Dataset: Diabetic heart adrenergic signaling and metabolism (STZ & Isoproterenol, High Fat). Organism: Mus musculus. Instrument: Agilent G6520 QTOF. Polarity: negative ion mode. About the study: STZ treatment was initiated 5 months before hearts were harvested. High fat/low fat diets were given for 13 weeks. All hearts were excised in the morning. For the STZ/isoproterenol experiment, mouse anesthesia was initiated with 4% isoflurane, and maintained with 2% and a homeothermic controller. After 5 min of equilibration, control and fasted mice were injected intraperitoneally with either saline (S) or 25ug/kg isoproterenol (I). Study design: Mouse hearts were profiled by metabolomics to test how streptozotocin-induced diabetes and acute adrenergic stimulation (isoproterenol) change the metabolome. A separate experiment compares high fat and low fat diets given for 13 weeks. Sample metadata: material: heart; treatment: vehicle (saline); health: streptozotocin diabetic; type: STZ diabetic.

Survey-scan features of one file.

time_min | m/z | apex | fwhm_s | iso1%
28.75 | 808.504 | 2.2e3 | 41 | -
28.75 | 949.486 | 2.0e3 | 35 | -
28.75 | 422.214 | 9.6e2 | 20 | -
28.75 | 744.525 | 8.3e2 | 111 | -
28.75 | 247.034 | 8.2e2 | 21 | -
28.77 | 194.900 | 1.5e3 | 9 | -
28.77 | 380.959 | 1.1e3 | 62 | -
28.78 | 443.223 | 9.2e2 | 57 | -
28.80 | 659.173 | 2.7e3 | 29 | -
28.80 | 792.539 | 1.5e3 | 70 | -
28.80 | 758.518 | 8.7e2 | 34 | -
28.82 | 695.149 | 4.3e3 | 48 | -
28.82 | 698.149 | 1.3e3 | 49 | 58
28.82 | 784.482 | 1.3e3 | 52 | -
28.85 | 660.176 | 1.5e3 | 29 | 50
28.86 | 696.151 | 2.3e3 | 49 | -
28.86 | 822.528 | 1.1e3 | 97 | 53
28.86 | 769.481 | 1.0e3 | 49 | -
28.86 | 831.471 | 8.2e2 | 14 | -
28.88 | 194.896 | 1.1e3 | 13 | -
28.88 | 967.475 | 1.1e3 | 20 | -
28.88 | 710.206 | 9.8e2 | 24 | -
28.90 | 791.496 | 1.1e3 | 20 | -
28.91 | 873.538 | 8.8e2 | 33 | -
28.93 | 289.047 | 9.5e2 | 17 | -
28.96 | 931.497 | 1.3e3 | 45 | -
28.96 | 461.245 | 8.2e2 | 10 | -
28.98 | 673.227 | 1.2e3 | 31 | -
28.98 | 710.201 | 1.2e3 | 31 | -
28.98 | 486.234 | 1.1e3 | 19 | -
28.98 | 991.512 | 8.9e2 | 37 | 58
28.98 | 256.221 | 8.1e2 | 15 | -
29.00 | 821.536 | 2.5e3 | 86 | -
29.00 | 972.474 | 1.2e3 | 24 | -
29.00 | 711.199 | 1.1e3 | 36 | -
29.01 | 805.473 | 9.0e2 | 32 | -
29.01 | 932.500 | 8.7e2 | 35 | 60
29.03 | 211.069 | 1.2e3 | 10 | -
29.05 | 971.471 | 1.8e3 | 29 | -
29.05 | 709.201 | 1.5e3 | 41 | -
29.05 | 248.960 | 1.3e3 | 61 | -
29.05 | 442.112 | 1.2e3 | 7 | -
29.05 | 968.480 | 8.5e2 | 22 | -
29.10 | 194.905 | 8.4e2 | 5 | -
29.13 | 967.486 | 1.3e3 | 19 | -
29.13 | 211.066 | 1.2e3 | 34 | -
29.13 | 485.226 | 1.1e3 | 7 | -
29.13 | 1112.956 | 9.5e2 | 8 | 37
29.15 | 809.501 | 1.3e3 | 16 | -
29.16 | 926.491 | 1.9e3 | 36 | -
29.20 | 808.510 | 2.0e3 | 32 | 48
29.20 | 485.231 | 1.3e3 | 34 | -
29.21 | 461.231 | 1.0e3 | 7 | -
29.23 | 834.527 | 8.7e2 | 9 | -
29.23 | 265.135 | 8.5e2 | 47 | -
29.25 | 838.527 | 2.2e3 | 171 | -
29.25 | 630.522 | 8.6e2 | 10 | 54
29.28 | 461.236 | 1.3e3 | 9 | -
29.30 | 289.043 | 9.0e2 | 21 | -
29.31 | 462.238 | 2.3e3 | 37 | 53
29.40 | 809.516 | 9.6e2 | 10 | -
29.40 | 380.955 | 9.1e2 | 10 | -
29.41 | 923.473 | 1.9e3 | 50 | -
29.43 | 890.524 | 1.1e3 | 73 | -
29.43 | 946.475 | 9.7e2 | 68 | 90
29.43 | 256.223 | 9.5e2 | 30 | -
29.43 | 866.539 | 9.5e2 | 32 | -
29.43 | 600.210 | 9.3e2 | 28 | -
29.45 | 793.544 | 8.9e2 | 77 | -
29.45 | 810.506 | 8.3e2 | 30 | -
29.46 | 389.291 | 1.5e3 | 76 | -
29.48 | 389.294 | 1.3e3 | 6 | -
29.48 | 989.487 | 1.0e3 | 64 | -
29.51 | 839.531 | 1.3e3 | 73 | -
29.53 | 968.514 | 1.3e3 | 74 | -
29.53 | 327.220 | 1.2e3 | 10 | -
29.54 | 421.221 | 2.3e3 | 11 | -
29.54 | 380.960 | 1.0e3 | 12 | -
29.58 | 809.533 | 1.0e3 | 27 | -
29.61 | 967.512 | 2.3e3 | 62 | -
29.61 | 289.046 | 8.6e2 | 8 | -
29.64 | 913.538 | 2.9e3 | 64 | -
29.64 | 329.272 | 2.6e3 | 72 | 27
29.64 | 808.539 | 1.4e3 | 13 | -
29.64 | 233.030 | 8.8e2 | 34 | -
29.68 | 907.499 | 4.4e3 | 66 | 56
29.68 | 761.504 | 3.9e3 | 46 | -
29.68 | 789.507 | 1.6e3 | 8 | -
29.68 | 621.279 | 1.3e3 | 63 | -
29.68 | 256.225 | 8.3e2 | 23 | -
29.69 | 637.196 | 8.9e2 | 5 | -
29.69 | 769.493 | 8.8e2 | 47 | -
29.71 | 943.475 | 3.5e3 | 74 | -
29.71 | 461.237 | 8.9e2 | 16 | -
29.73 | 262.995 | 9.1e2 | 33 | -
29.74 | 945.473 | 2.1e3 | 70 | -
29.74 | 176.035 | 1.5e3 | 206 | -
29.74 | 136.928 | 1.1e3 | 118 | -
29.74 | 592.543 | 1.1e3 | 28 | -
29.74 | 914.537 | 8.8e2 | 40 | -
